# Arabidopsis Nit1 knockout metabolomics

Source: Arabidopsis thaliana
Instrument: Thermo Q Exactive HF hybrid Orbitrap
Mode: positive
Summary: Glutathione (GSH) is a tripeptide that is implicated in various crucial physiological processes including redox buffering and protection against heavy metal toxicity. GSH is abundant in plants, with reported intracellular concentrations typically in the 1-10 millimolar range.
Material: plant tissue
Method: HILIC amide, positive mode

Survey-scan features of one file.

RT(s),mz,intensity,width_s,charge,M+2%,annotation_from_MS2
340,517.203,1.2e7,3,1,5,
341,112.051,5.1e8,4,1,-,
341,223.094,2.2e8,3,1,-,
342,250.129,1.0e7,3,1,-,C10H20NO6+
343,276.127,1.7e7,3,1,4,C12H22NO4S+
344,162.041,3.7e8,3,1,9,C6H12NS2+
344,324.094,1.8e8,4,1,8,C12H22NO5S2+
344,342.104,1.7e8,4,1,8,
344,180.051,6.3e7,4,1,8,C6H14NOS2+
344,132.048,3.9e7,3,1,4,
344,536.129,3.2e7,3,1,11,
344,374.076,2.1e7,3,1,12,C12H24NO6S3+
345,616.086,1.2e7,3,1,18,
345,160.076,1.1e7,3,1,-,C10H10NO+
347,137.027,1.3e7,8,1,4,
348,625.177,2.3e7,3,1,8,C28H33O16+
351,112.051,6.6e7,4,1,-,C4H6N3O+
351,404.156,2.5e7,3,1,3,
351,517.203,1.9e7,2,1,5,
351,228.098,1.6e7,3,1,-,C9H14N3O4+
351,312.109,1.0e7,4,1,2,C14H18NO7+
351,305.087,9.4e6,6,1,3,C12H17O9+
351,160.097,3.0e7,2,-,-,C7H14NO3+
352,158.081,1.4e7,23,1,-,
353,160.097,4.2e7,3,1,-,C7H14NO3+
355,595.166,9.2e7,3,1,7,
355,433.113,1.0e7,4,1,4,
356,207.065,4.6e8,6,1,1,C11H11O4+
356,192.142,1.2e8,3,1,5,
356,225.076,5.8e7,4,1,1,
356,341.087,1.6e7,4,1,-,Sinapoyl malate; C15H16O9 [M+H]+
356,379.043,1.6e7,3,1,7,
356,698.193,1.2e7,4,1,11,
356,363.069,9.6e6,3,1,-,
357,398.185,1.4e7,4,1,-,C16H32NO8S+
357,388.161,1.7e7,3,1,4,C17H26NO9+
359,399.122,1.2e8,3,1,3,C17H23N2O7S+
359,160.076,8.9e7,3,1,-,C10H10NO+
359,237.069,6.0e7,3,1,4,
359,319.144,2.6e7,2,1,-,C20H19N2O2+
360,289.134,2.8e7,2,1,2,
360,150.078,2.3e7,3,1,-,
361,207.060,1.4e8,3,1,5,
361,369.112,1.2e8,3,1,4,
361,130.065,9.8e7,3,1,-,
361,466.095,1.9e7,3,1,9,C16H24N3O9S2+
361,259.123,2.8e7,2,1,-,
362,310.078,2.8e7,3,1,9,
362,148.025,1.1e7,3,1,9,C5H10NS2+
362,140.090,2.5e8,2,1,-,
364,237.112,2.0e7,6,1,-,C13H17O4+
364,279.134,9.4e6,5,-,-,C14H19N2O4+
365,231.116,1.0e7,12,-,-,
366,116.082,1.9e7,3,1,-,C4H10N3O+
367,173.140,9.6e7,3,1,-,Acetylagmatine; C7H16N4O [M+H]+
367,60.056,1.8e7,1,-,-,
370,60.056,4.1e7,3,1,-,
370,76.076,3.5e7,3,1,-,
370,60.056,3.4e7,2,-,-,
371,255.112,5.0e7,2,1,4,
371,271.132,2.4e7,2,1,5,
371,254.117,1.7e7,2,-,-,
371,240.101,1.4e7,2,1,-,
371,234.020,9.6e6,3,-,-,
372,227.106,1.2e8,2,1,5,
372,374.145,1.0e7,3,1,-,
374,391.121,2.3e9,5,1,8,
374,586.177,1.1e8,5,1,15,
374,97.778,2.3e7,5,-,-,
374,97.780,1.7e7,5,-,-,
374,100.076,1.3e7,8,-,-,
375,196.064,3.5e9,7,1,5,
375,213.090,7.0e7,7,-,-,
375,197.063,1.5e7,6,-,-,
377,196.072,2.2e7,7,-,-,
380,256.139,1.3e7,5,1,-,
381,525.175,4.9e7,3,1,5,
381,330.119,1.6e7,3,1,-,C14H20NO8+
381,205.101,1.2e7,3,1,5,C8H17N2O2S+
382,254.117,1.2e7,9,-,-,
383,288.108,1.6e7,3,1,-,C12H18NO7+
384,310.165,3.6e7,3,2,-,
387,271.132,2.4e7,5,1,4,
387,353.135,2.1e7,2,1,3,C16H21N2O7+
387,240.101,1.7e7,10,1,4,
387,234.020,1.4e7,10,-,-,
387,88.076,9.5e6,11,1,-,
389,254.161,1.0e8,3,1,1,C11H20N5O2+
389,449.218,1.9e7,3,1,4,
392,241.122,4.5e7,10,1,4,
392,288.108,1.1e7,3,1,2,C12H18NO7+
392,398.193,1.1e7,2,1,-,C18H28N3O7+
393,353.135,8.6e7,2,1,3,C16H21N2O7+
393,207.065,1.5e7,3,1,-,C11H11O4+
393,198.060,1.3e7,3,-,-,
393,330.176,1.2e7,2,1,3,C12H28NO9+
393,90.091,1.4e7,3,1,-,C4H12NO+
394,164.074,1.7e7,3,1,5,
394,414.162,1.7e8,3,1,8,
394,252.109,1.2e8,3,1,9,
394,511.145,1.2e7,2,1,12,
397,441.103,1.5e7,2,1,3,C19H21O12+
399,194.085,6.1e7,2,1,3,
399,178.090,2.2e7,2,1,6,C7H16NO2S+
399,241.122,2.0e7,3,1,5,
399,191.085,1.1e7,2,1,4,
400,364.124,2.7e8,2,1,3,C14H22NO10+
400,392.156,7.1e7,2,1,3,
401,229.155,6.6e8,2,1,1,C11H21N2O3+
401,385.054,2.0e7,3,1,7,C14H18KO10+
402,143.082,3.0e8,3,1,-,C6H11N2O2+
402,276.138,2.0e7,2,1,-,
402,125.071,1.1e7,2,1,-,
403,146.165,1.2e7,3,1,-,spermidine; C7H19N3 [M+H]+
404,203.223,4.8e7,7,1,1,
405,131.118,4.5e7,3,1,-,C6H14N2O [M+H]+
405,166.086,5.4e7,3,1,-,C9H12NO2+
405,120.081,1.5e7,3,1,-,C8H10N+
409,337.072,2.9e7,3,1,9,
411,160.108,1.2e7,3,1,-,
413,132.102,1.7e7,3,1,-,
413,124.923,2.9e7,6,-,-,
417,252.046,2.1e7,11,-,-,
418,290.847,1.4e8,9,1,30,
418,458.770,2.2e7,6,1,43,
418,374.809,2.1e7,9,1,36,
419,122.925,2.4e8,11,1,15,
419,206.886,9.0e7,10,1,24,
419,542.732,1.4e7,6,1,50,
421,156.042,1.5e8,2,1,7,
421,165.099,1.4e8,3,1,7,
421,207.142,2.4e7,2,1,-,
421,150.095,1.3e7,2,1,4,C6H16NOS+
422,118.086,2.8e8,3,1,-,
422,119.090,1.5e7,2,1,-,
422,127.143,2.9e8,3,1,-,
424,132.102,6.5e7,3,1,-,
424,86.097,1.6e7,3,1,-,C5H12N+
428,62.060,2.8e7,2,1,-,
428,229.155,2.2e7,6,1,1,
431,263.053,2.0e7,3,1,7,
431,363.096,2.0e7,2,1,7,
435,321.095,5.8e7,6,1,6,
436,260.053,1.2e7,6,1,6,
436,138.055,1.6e7,2,1,-,C7H8NO2+
436,138.075,1.2e7,1,-,-,
437,72.081,2.8e7,1,1,-,
437,150.058,2.1e7,3,1,4,Methionine; C5H11NO2S [M+H]+
438,136.079,6.1e8,3,1,5,C5H14NOS+
438,119.053,7.0e7,3,1,4,C5H11OS+
438,137.082,3.3e7,3,1,5,
438,101.042,1.8e7,3,1,4,
438,72.081,2.5e7,3,1,-,
439,304.080,1.5e7,2,1,6,
439,288.103,1.2e7,2,1,8,
439,250.147,1.0e7,2,1,-,
440,425.085,9.6e7,3,1,7,
440,404.155,2.3e7,3,1,3,
440,409.111,9.3e6,2,1,4,C17H22NaO10+
441,86.060,1.8e7,3,1,-,C4H8NO+
441,103.087,1.6e7,3,1,-,
442,375.092,1.7e7,3,1,3,C15H19O11+
443,219.027,4.8e8,8,1,-,
443,159.077,3.2e7,3,1,-,
443,413.048,3.0e7,4,1,5,C15H18KO11+
443,141.066,1.1e7,3,1,-,
444,122.064,5.6e7,3,1,4,C4H12NOS+
444,105.037,3.8e7,3,1,4,
445,198.097,9.4e6,13,-,-,
445,312.131,3.4e7,3,1,2,C12H18N5O5+
445,233.025,2.8e7,5,1,7,
445,321.095,1.6e7,3,1,5,
446,203.053,2.9e8,7,1,1,
446,221.025,3.4e7,8,1,-,
447,162.076,3.5e7,3,1,1,Glutamic acid gamma methyl ester; C6H11NO4 [M+H]+
448,89.071,1.6e7,3,1,-,
448,252.030,1.5e7,3,1,9,
448,335.074,2.5e7,3,1,6,
448,307.079,2.3e7,3,1,7,
448,291.105,1.0e7,3,1,2,
449,215.093,9.2e6,19,1,-,
450,146.092,2.4e8,3,1,1,4-guanidinobutanoic acid; C5H11N3O2 [M+H]+
450,147.096,1.3e7,3,1,-,
451,372.115,5.1e7,2,1,7,C13H26NO7S2+
451,210.062,5.0e7,2,1,9,
451,241.155,3.0e7,12,1,1,C12H21N2O3+
451,180.087,2.6e7,10,1,1,
451,328.139,1.7e7,2,1,-,
451,195.069,1.6e7,2,1,4,
451,469.098,1.4e7,2,1,13,
451,452.072,1.0e7,2,1,13,
452,132.113,1.1e8,2,1,-,
452,302.135,4.4e7,2,1,1,C12H20N3O6+
452,115.087,4.3e7,2,1,-,C5H11N2O+
452,98.060,1.1e7,1,1,-,C5H8NO+
452,307.079,9.7e6,2,1,-,
453,233.063,1.1e7,2,1,2,
453,291.105,1.0e7,2,1,-,
454,118.086,4.6e7,5,1,-,
454,72.081,9.4e6,2,1,-,
455,90.977,1.4e7,3,-,-,
455,226.952,9.3e6,2,-,-,
455,160.035,1.5e7,3,1,-,
455,256.023,9.7e6,3,1,5,
456,187.113,1.4e7,2,1,-,
456,460.038,3.1e7,6,1,12,
456,438.056,2.0e7,6,-,-,Glucoraphanin; C12H23NO10S3 [M+H]+
456,455.083,1.7e7,6,1,12,Glucoraphanin; C12H23NO10S3 [M+NH4]+
456,380.081,1.6e7,6,1,8,C12H23NNaO7S2+
457,155.174,2.0e8,3,1,-,
457,117.074,2.3e7,2,-,-,
458,196.046,4.3e7,6,1,9,C6H14NO2S2+
458,104.071,3.8e7,2,1,-,C4H10NO2+
458,70.065,1.7e7,2,-,-,
458,229.086,1.0e7,5,-,-,
458,165.131,1.1e8,5,1,1,
458,482.020,7.6e7,6,1,-,
458,308.122,1.1e7,3,1,-,C12H19N3NaO5+
458,215.139,1.1e7,5,1,-,
458,347.132,1.0e7,4,1,-,C13H24NaO9+
459,234.041,2.2e8,4,1,4,
459,241.155,1.8e7,4,1,-,C12H21N2O3+
459,158.092,1.3e7,5,1,-,
459,116.071,5.1e8,5,1,-,
459,212.059,1.2e8,5,1,4,
459,358.099,3.7e7,5,1,8,C12H24NO7S2+
459,327.122,3.2e7,3,1,4,
459,117.074,2.8e7,4,-,-,
459,198.097,2.5e7,3,1,-,
459,414.104,1.3e7,3,1,-,
459,180.087,1.1e7,4,1,-,
459,104.071,4.1e7,2,-,-,
459,70.065,1.8e7,3,1,-,
459,532.168,1.1e7,3,1,2,
460,203.053,2.8e8,3,1,1,
460,321.116,2.2e8,3,1,2,
460,383.116,1.6e7,3,1,-,
460,229.032,1.2e7,2,1,-,
461,153.158,8.2e8,2,1,-,
461,233.063,5.1e7,4,1,-,
461,152.152,2.4e7,2,-,-,
462,277.090,6.1e7,3,1,2,
462,146.064,3.9e7,6,-,-,C6H12NOS+
462,256.082,4.2e7,2,1,1,
462,293.064,3.0e7,2,1,6,
462,203.103,2.5e7,3,1,-,C8H15N2O4+
462,407.099,1.0e7,2,1,-,
462,124.039,9.6e6,2,1,-,
463,294.155,8.1e7,3,1,2,C12H24NO7+
463,88.076,2.0e7,15,1,-,
463,228.108,9.7e6,2,1,-,C7H18NO7+
463,134.081,5.7e7,5,1,1,C5H12NO3+
463,384.115,9.7e6,2,-,-,S-N6-succinyladenosine; C14H17N5O8 [M+H]+
463,249.037,9.4e6,3,1,7,
464,135.048,2.0e7,3,1,4,
466,229.032,1.7e7,2,1,1,
466,245.006,1.4e7,3,1,6,
466,240.171,1.1e7,2,1,-,C12H22N3O2+
468,127.050,3.7e7,3,1,-,C5H7N2O2+
468,122.081,5.9e7,2,1,1,
470,270.097,2.4e8,3,1,2,C12H16NO6+
470,134.081,1.6e7,5,-,-,C5H12NO3+
471,124.039,5.1e7,4,1,-,
472,256.082,1.4e8,3,1,2,
472,292.133,1.7e7,2,1,4,C11H22N3O4S+
472,222.116,2.0e7,2,1,6,C9H20NO3S+
472,116.071,1.3e7,4,-,-,C5H10NO2+
473,233.063,2.9e7,4,1,1,
473,431.185,2.1e7,5,1,2,
474,244.166,1.2e8,3,1,1,C11H22N3O3+
474,242.187,2.7e7,3,1,3,C12H24N3O2+
474,314.183,1.5e7,3,1,3,C13H24N5O4+
475,146.064,5.1e7,15,-,-,C6H12NOS+
475,248.113,1.4e7,3,1,-,C10H18NO6+
476,161.092,1.1e8,3,1,1,C6H13N2O3+
476,144.066,1.2e7,5,1,-,
477,135.096,3.2e8,2,1,-,
477,189.124,1.4e7,4,1,-,
477,90.055,1.3e8,2,-,-,
477,132.066,1.8e7,1,-,-,
478,252.144,6.1e7,3,1,1,C10H22NO6+
478,161.092,4.1e7,3,-,-,
479,90.055,2.9e8,2,1,-,
479,132.066,6.5e7,2,1,1,
479,93.074,4.7e7,3,1,-,
479,146.064,4.1e7,4,-,-,C6H12NOS+
479,91.058,9.9e6,3,1,-,
479,217.130,7.0e7,3,1,-,
480,394.135,7.1e7,2,1,3,C15H24NO11+
480,343.043,5.6e7,2,1,6,
480,322.114,4.4e7,2,1,3,C12H20NO9+
480,327.069,3.5e7,2,1,3,C12H16NaO9+
480,280.139,2.9e7,5,1,1,C11H22NO7+
480,194.103,1.6e7,6,1,-,
480,293.135,1.4e7,4,1,2,C11H21N2O7+
481,176.092,1.5e7,5,-,-,
483,161.092,4.9e7,3,1,1,
483,148.097,3.7e7,2,1,-,
484,307.100,1.3e7,4,1,3,
484,302.145,1.0e7,4,1,3,C10H24NO9+
484,162.076,1.7e7,6,1,-,C6H12NO4+
484,132.066,1.2e7,2,-,-,
484,180.087,1.1e7,6,-,-,
485,191.103,3.6e7,2,1,-,
485,146.081,9.9e6,3,1,-,
486,129.066,1.2e8,3,1,-,C5H9N2O2+
487,120.066,3.8e8,2,1,-,C4H10NO3+
488,175.108,3.6e8,3,1,1,
488,102.055,6.6e7,4,1,1,
488,206.103,8.0e7,3,1,84,C8H16NO5+
489,210.076,4.7e7,3,1,-,
489,74.060,3.2e7,4,1,-,
489,278.124,1.3e7,8,-,-,C11H20NO7+
489,221.096,3.3e7,3,1,4,C8H17N2O3S+
489,205.119,2.0e7,3,1,-,C8H17N2O4+
491,233.113,3.3e7,3,1,1,
491,215.093,1.2e7,24,1,-,
491,244.095,1.1e7,3,1,2,
493,134.081,1.4e8,3,1,1,
493,88.076,1.0e7,7,-,-,
494,124.039,8.4e7,2,1,1,
494,314.110,2.4e7,5,1,2,
495,256.082,4.9e8,5,1,1,
495,76.039,3.7e7,1,-,-,
496,134.081,3.9e7,3,-,-,
496,157.097,1.1e7,1,1,-,C7H13N2O2+
497,76.039,1.1e8,3,1,-,
497,142.098,4.3e7,3,1,-,Histidinol; C6H11N3O [M+H]+
497,175.108,3.6e8,3,1,1,
498,224.113,2.3e7,7,1,1,C8H18NO6+
498,115.087,1.1e7,3,1,-,C5H11N2O+
498,158.081,1.0e7,3,-,-,
498,251.106,1.1e7,3,1,-,
498,305.135,5.8e7,3,1,2,C12H21N2O7+
498,247.129,1.3e7,3,1,-,
499,418.156,6.2e7,3,1,3,C14H28NO13+
499,97.029,2.2e7,1,1,-,C5H5O2+
499,360.150,2.9e8,4,1,3,
499,325.113,3.4e7,4,1,3,
499,127.039,2.8e7,4,1,-,
499,145.050,2.6e7,2,1,1,
499,85.029,2.3e7,3,1,-,
499,180.087,1.7e7,4,1,1,
499,163.060,1.2e7,4,1,-,
500,343.124,1.5e7,4,1,3,
500,289.092,1.0e7,4,1,2,C12H17O8+
501,292.133,2.2e7,3,1,5,C11H22N3O4S+
501,568.188,1.9e7,3,1,6,C22H34NO16+
501,162.076,5.6e7,3,1,-,
501,226.071,3.3e7,3,1,-,C10H12NO5+
501,298.132,1.6e7,8,1,1,C11H24NO6S+
501,365.106,1.4e7,9,1,3,
502,194.085,1.1e8,3,1,4,
502,146.064,3.8e7,18,-,-,C6H12NOS+
502,85.029,1.0e7,4,-,-,
502,408.114,2.0e7,2,1,4,C15H22NO12+
503,293.117,1.4e7,3,-,-,
503,256.129,8.5e7,3,1,1,C11H18N3O4+
504,332.155,9.5e6,4,1,3,C11H26NO10+
505,191.103,4.2e8,3,1,1,C7H15N2O4+
505,174.076,1.7e7,3,1,-,
505,249.108,1.6e7,4,1,-,C9H17N2O6+
505,266.124,1.3e7,6,1,-,C10H20NO7+
505,244.129,9.9e6,3,1,-,C10H18N3O4+
505,166.053,1.3e7,3,1,5,Methionine sulfoxide; C5H11NO3S [M+H]+
506,205.118,1.6e7,3,1,-,C8H17N2O4+
507,145.145,5.6e8,2,1,-,C6H17N4+
508,156.150,1.0e7,3,1,-,C8H18N3+
508,515.214,8.1e7,3,1,4,C16H41N2O12P2+
508,101.071,1.6e7,2,-,-,
509,258.110,2.5e9,5,1,1,
509,131.053,4.5e7,3,-,-,
509,64.526,2.7e7,5,-,-,
509,64.527,1.7e7,5,-,-,
509,247.058,1.5e7,4,1,-,
510,147.076,2.0e9,5,1,1,
510,101.071,2.1e7,3,1,-,
510,104.107,1.8e7,5,1,-,C5H14NO+
510,130.050,8.6e8,6,1,1,
510,84.045,9.1e7,5,1,-,
510,152.108,2.1e7,6,-,-,
510,148.074,1.5e7,6,-,-,
512,134.056,1.8e7,2,-,-,
512,61.040,9.5e6,2,-,-,
513,177.062,1.2e8,3,1,1,C4H8N4O4 [M+H]+
514,106.050,4.6e8,4,1,1,C3H7NO3 [M+H]+
514,279.119,3.6e7,4,1,-,C10H19N2O7+
514,107.053,1.6e7,3,-,-,
514,60.045,3.5e7,3,1,-,
514,88.039,2.5e7,3,1,-,
515,219.098,1.1e7,3,1,-,
515,305.135,1.0e7,4,1,-,C12H21N2O7+
518,133.061,1.5e9,3,1,1,
518,87.055,7.6e7,3,1,-,
518,134.064,6.8e7,3,1,-,
518,116.034,6.3e7,3,1,-,
518,134.058,9.6e6,3,-,-,
518,265.115,9.6e6,3,-,-,
519,149.064,2.6e7,1,-,-,
520,151.079,4.1e7,3,1,-,
